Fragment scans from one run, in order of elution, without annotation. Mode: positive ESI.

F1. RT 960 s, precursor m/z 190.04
mz <- c(148.9016)
intensity <- c(100)

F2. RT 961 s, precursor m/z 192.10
mz <- c(192.1348)
intensity <- c(100)

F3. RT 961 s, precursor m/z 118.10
mz <- c(58.0646, 59.0734, 59.9295, 61.9253, 71.9311, 72.9356, 76.9327)
intensity <- c(100, 12, 18, 28, 4, 25, 28)

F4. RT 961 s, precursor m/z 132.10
mz <- c(55.9336, 56.9431, 62.9287, 90.9008, 103.9539)
intensity <- c(8, 8, 100, 11, 20)

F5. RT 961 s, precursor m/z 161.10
mz <- c(91.0552, 105.0670, 118.0675, 161.0972)
intensity <- c(100, 24, 51, 89)

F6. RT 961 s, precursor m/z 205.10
mz <- c(123.0828)
intensity <- c(100)

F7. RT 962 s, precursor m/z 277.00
mz <- c(105.0670)
intensity <- c(100)

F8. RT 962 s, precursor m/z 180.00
mz <- c(66.9854)
intensity <- c(100)

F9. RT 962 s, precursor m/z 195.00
mz <- c(65.0421, 77.0376, 81.0756, 89.0601, 93.0341, 95.0475, 121.0269, 133.0884, 149.0602, 167.0550, 167.0724, 177.1552)
intensity <- c(5, 45, 3, 8, 22, 100, 43, 10, 55, 11, 87, 4)

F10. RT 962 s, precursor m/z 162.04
mz <- c(70.0648, 73.0279, 116.0700, 130.0684)
intensity <- c(13, 100, 77, 3)

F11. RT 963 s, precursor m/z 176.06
mz <- c(120.0825)
intensity <- c(100)

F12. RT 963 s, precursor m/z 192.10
mz <- c(192.1805)
intensity <- c(100)

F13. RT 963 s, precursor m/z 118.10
mz <- c(55.9325, 58.0638, 59.0737, 59.9290, 61.9276, 71.9297, 72.9355, 76.9316, 98.9598)
intensity <- c(3, 100, 35, 9, 13, 7, 23, 26, 8)

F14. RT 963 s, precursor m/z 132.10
mz <- c(55.9353, 61.9255, 62.9299, 73.0280, 90.9000, 102.9569, 103.9550)
intensity <- c(5, 12, 100, 8, 49, 12, 9)

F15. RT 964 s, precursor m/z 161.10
mz <- c(57.9320, 91.0498, 114.9545, 146.0882)
intensity <- c(16, 39, 15, 100)

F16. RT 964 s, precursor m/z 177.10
mz <- c(57.9320, 59.9281, 65.0354, 77.0374, 91.0586, 94.8985, 135.9289, 149.0230)
intensity <- c(14, 10, 15, 27, 47, 100, 61, 68)

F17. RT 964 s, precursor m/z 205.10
mz <- c(91.0572, 95.0850, 123.0794, 149.0228, 158.9564, 177.1305)
intensity <- c(21, 7, 100, 50, 9, 10)

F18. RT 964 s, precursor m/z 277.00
mz <- c(56.9619, 57.0685, 91.0552, 119.0854, 121.1020, 203.0945, 207.1447, 217.1938, 217.8611, 235.1621)
intensity <- c(11, 11, 14, 25, 25, 43, 11, 33, 100, 12)

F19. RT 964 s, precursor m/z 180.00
mz <- c(73.0256, 96.9362, 97.9394)
intensity <- c(22, 99, 100)

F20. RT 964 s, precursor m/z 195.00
mz <- c(51.0206, 55.0510, 77.0391, 89.0607, 93.0354, 95.0458, 95.0544, 121.0273, 123.0801, 149.0615, 167.0672, 167.0792)
intensity <- c(8, 12, 69, 18, 15, 44, 23, 100, 13, 24, 41, 74)

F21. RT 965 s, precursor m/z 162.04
mz <- c(57.9348, 70.0615, 70.0658, 72.0455, 73.0271, 98.9543, 116.0704, 147.0838)
intensity <- c(13, 5, 15, 10, 100, 3, 73, 11)

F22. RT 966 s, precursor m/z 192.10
mz <- c(59.9276, 117.9600, 119.9514, 143.9805, 146.1058, 150.9660)
intensity <- c(29, 65, 100, 36, 54, 18)

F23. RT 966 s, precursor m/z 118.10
mz <- c(55.9335, 56.0502, 58.0645, 59.0719, 59.9316, 61.9278, 72.9378, 76.9333, 89.9416, 98.9607)
intensity <- c(3, 10, 100, 46, 10, 13, 23, 28, 2, 9)

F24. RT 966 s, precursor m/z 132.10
mz <- c(62.9286, 90.9019, 103.9546)
intensity <- c(100, 45, 25)

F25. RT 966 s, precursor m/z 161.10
mz <- c(56.9643, 77.0383, 84.9590, 91.0568, 119.9513, 128.0625, 146.0867)
intensity <- c(73, 21, 100, 92, 79, 82, 58)

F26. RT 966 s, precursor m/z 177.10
mz <- c(59.0460, 59.9305, 93.0707, 94.9006, 98.9578, 100.9526, 117.9577, 131.0888, 135.9263, 149.0146, 149.0284)
intensity <- c(3, 5, 7, 37, 17, 3, 4, 8, 100, 19, 10)

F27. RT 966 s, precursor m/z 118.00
mz <- c(55.9332, 57.0314, 58.0643, 59.0732, 59.9304, 61.9287, 72.9365, 76.9322)
intensity <- c(4, 3, 100, 20, 7, 11, 15, 10)

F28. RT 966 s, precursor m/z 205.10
mz <- c(91.0504, 93.0670, 112.9912, 123.0806, 130.9991, 149.0213)
intensity <- c(30, 11, 17, 100, 54, 57)

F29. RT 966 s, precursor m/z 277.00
mz <- c(59.9305, 161.1331, 193.1691, 217.1939, 217.8565)
intensity <- c(54, 100, 97, 77, 78)

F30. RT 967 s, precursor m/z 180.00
mz <- c(79.0578)
intensity <- c(100)

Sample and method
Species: Mus musculus
Acquired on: ABI Sciex 5600 TripleTOF
Study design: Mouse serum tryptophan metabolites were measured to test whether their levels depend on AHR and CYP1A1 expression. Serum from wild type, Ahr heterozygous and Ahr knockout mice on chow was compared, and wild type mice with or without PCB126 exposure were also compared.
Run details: treatment: untreated control; genotype: wild type; material: serum; chromatography: Reversed phase; ACQUITY UPLC BEH C18 (100 x 2.1mm,1.7um)
Data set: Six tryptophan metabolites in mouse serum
